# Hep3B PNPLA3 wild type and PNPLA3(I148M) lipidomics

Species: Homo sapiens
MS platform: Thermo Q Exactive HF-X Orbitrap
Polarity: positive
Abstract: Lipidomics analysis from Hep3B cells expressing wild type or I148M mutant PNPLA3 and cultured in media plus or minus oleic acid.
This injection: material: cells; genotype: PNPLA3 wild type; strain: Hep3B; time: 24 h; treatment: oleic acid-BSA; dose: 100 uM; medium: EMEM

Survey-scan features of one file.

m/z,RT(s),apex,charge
753.613,707,8.3e8,1
754.536,707,1.1e7,1
752.606,709,5.3e7,-
775.594,709,2.6e7,1
834.600,709,2.4e7,1
756.622,709,1.8e7,1
746.569,712,3.0e8,1
711.566,715,2.3e7,1
742.538,718,5.7e7,1
810.600,719,1.5e8,1
766.538,719,1.3e8,1
704.522,719,1.2e7,1
906.606,721,2.5e7,1
629.550,721,2.1e7,1
889.579,721,8.0e6,1
772.584,722,1.7e8,1
812.606,722,2.0e7,-
792.552,723,2.5e7,1
768.552,724,1.2e8,1
796.584,724,1.9e7,-
730.538,725,2.8e7,1
797.588,727,1.1e7,-
520.509,729,7.5e7,1
754.538,729,7.0e7,1
538.519,729,6.0e7,1
780.552,729,1.5e7,1
1098.013,729,1.3e7,1
560.501,730,2.9e7,1
750.543,731,1.3e7,1
814.559,736,3.9e7,1
701.618,738,1.6e7,1
685.624,739,8.2e6,1
798.600,745,1.5e7,1
794.606,745,1.3e7,1
768.590,745,9.2e6,1
718.574,745,8.1e6,1
860.616,746,2.9e7,1
731.606,747,1.7e8,1
836.615,747,7.9e7,1
834.600,747,7.6e7,1
756.551,747,2.2e7,1
1468.130,749,1.8e7,1
734.569,750,1.3e9,1
1494.146,752,5.9e7,1
862.630,752,1.6e7,1
782.566,752,1.8e7,1
818.568,754,1.7e7,1
760.584,755,3.6e9,1
1520.162,755,1.4e8,1
1552.130,757,1.6e7,1
766.759,757,1.1e7,-
792.553,758,1.1e8,1
754.484,758,1.2e7,-
1546.177,759,7.2e7,1
786.600,764,2.3e9,1
808.582,764,1.6e7,-
1572.193,765,4.8e7,1
1478.115,766,1.1e7,1
809.586,766,8.1e6,-
605.550,767,1.4e7,1
882.606,767,1.1e7,1
820.584,767,8.8e6,1
718.538,768,2.6e8,1
1504.131,768,2.5e7,1
577.519,768,2.2e7,1
757.622,768,1.1e7,-
1462.084,771,1.1e7,1
1530.146,772,3.1e7,1
836.616,772,2.5e7,1
766.535,773,1.0e7,1
744.553,774,1.0e9,1
603.534,774,6.7e7,1
1488.099,774,5.4e7,1
810.600,777,1.2e8,1
794.567,778,8.0e7,1
1512.099,778,2.8e7,1
983.874,778,3.0e7,1
768.553,781,1.2e9,1
1536.099,781,7.1e7,1
627.534,781,6.0e7,1
1554.146,781,1.6e7,1
1528.131,781,1.1e7,1
790.561,784,5.2e7,1
1558.098,784,8.1e6,-
796.574,787,1.2e7,-
605.550,788,2.4e7,1
733.621,788,7.9e6,1
684.556,790,1.4e7,1
812.615,791,5.7e7,1
808.582,795,2.4e7,-
744.554,796,1.3e8,1
603.534,796,9.5e6,1
809.586,799,1.1e7,-
758.222,799,9.9e6,1
782.567,800,1.7e7,-
776.559,806,9.6e6,1
589.480,811,2.3e7,1
584.524,811,1.5e7,1
1155.971,812,8.6e6,1
748.585,815,4.0e7,1
681.485,817,8.1e6,1
660.556,818,3.6e7,1
665.511,818,2.1e7,1
796.583,818,1.6e7,1
758.569,818,1.6e7,1
800.616,818,4.1e7,-
794.569,818,2.0e7,1
718.574,818,1.1e7,-
732.553,819,3.5e7,1
770.569,820,1.2e8,1
774.600,822,1.4e8,1
838.631,822,2.2e7,1
801.619,822,2.1e7,-
691.527,823,8.2e6,1
686.572,824,1.8e7,1
744.590,824,9.0e6,1
339.289,826,1.2e7,1
311.258,826,9.2e6,1
575.503,826,8.7e6,1
610.540,827,3.7e7,1
615.496,827,3.6e7,1
1208.002,827,1.4e7,1
631.469,827,1.3e7,1
752.559,828,1.2e7,1
864.648,830,8.3e6,1
782.568,831,1.5e7,1
588.532,834,1.1e7,1
548.540,835,1.6e7,1
566.550,835,1.3e7,1
636.556,838,2.5e7,1
641.511,838,2.5e7,1
747.608,838,1.1e7,-
657.485,838,9.0e6,1
720.589,839,8.7e6,1
746.605,846,2.3e7,-
796.584,847,2.9e7,1
770.569,850,4.3e7,1
785.653,855,4.1e7,1
759.637,859,6.2e7,1
810.598,859,3.4e7,1
822.599,859,2.1e7,1
784.583,859,8.2e6,1
720.553,860,8.9e6,1
762.600,863,1.6e8,1
836.613,863,1.7e7,1
772.584,864,1.3e8,1
814.631,865,4.2e8,1
811.668,865,1.2e8,1
746.569,868,3.3e8,1
605.550,868,2.3e7,1
768.551,868,9.4e6,1
1492.130,868,8.4e6,1
1534.177,868,8.2e6,1
788.616,870,6.1e8,1
822.600,872,3.3e7,1
832.240,874,1.6e7,1
796.584,882,1.8e7,1
785.653,883,5.1e7,1
1134.787,896,2.9e7,1
688.587,898,8.7e6,1
714.603,902,2.3e7,1
719.558,902,1.7e7,1
772.585,902,1.0e7,1
799.668,906,3.9e7,1
633.485,907,1.2e7,1
586.540,907,8.5e6,1
617.511,908,4.3e7,1
1108.771,909,1.8e7,1
1212.033,909,1.7e7,1
612.556,910,1.3e8,1
313.273,910,5.1e7,1
577.519,910,4.5e7,1
1207.078,910,1.4e7,1
1233.093,912,1.9e7,1
1238.049,912,1.6e7,1
638.571,913,3.6e8,1
339.289,913,2.1e8,1
603.534,913,9.6e7,1
643.526,913,5.9e7,1
1259.109,913,3.2e7,1
621.545,913,1.4e7,1
1264.064,914,2.5e7,1
659.500,914,1.8e7,1
662.571,916,5.9e7,1
645.544,916,9.0e6,1
341.305,917,1.1e7,1
667.527,918,1.9e7,1
773.653,924,1.1e7,1
906.259,934,1.3e7,1
799.668,939,1.7e7,1
668.594,940,3.2e7,1
690.650,940,1.0e7,1
646.613,941,6.0e7,1
628.602,941,4.8e7,1
810.681,943,1.6e7,1
813.684,945,4.8e8,1
835.665,947,4.6e7,1
800.616,950,2.0e7,1
774.600,950,2.0e7,1
620.597,952,1.9e7,1
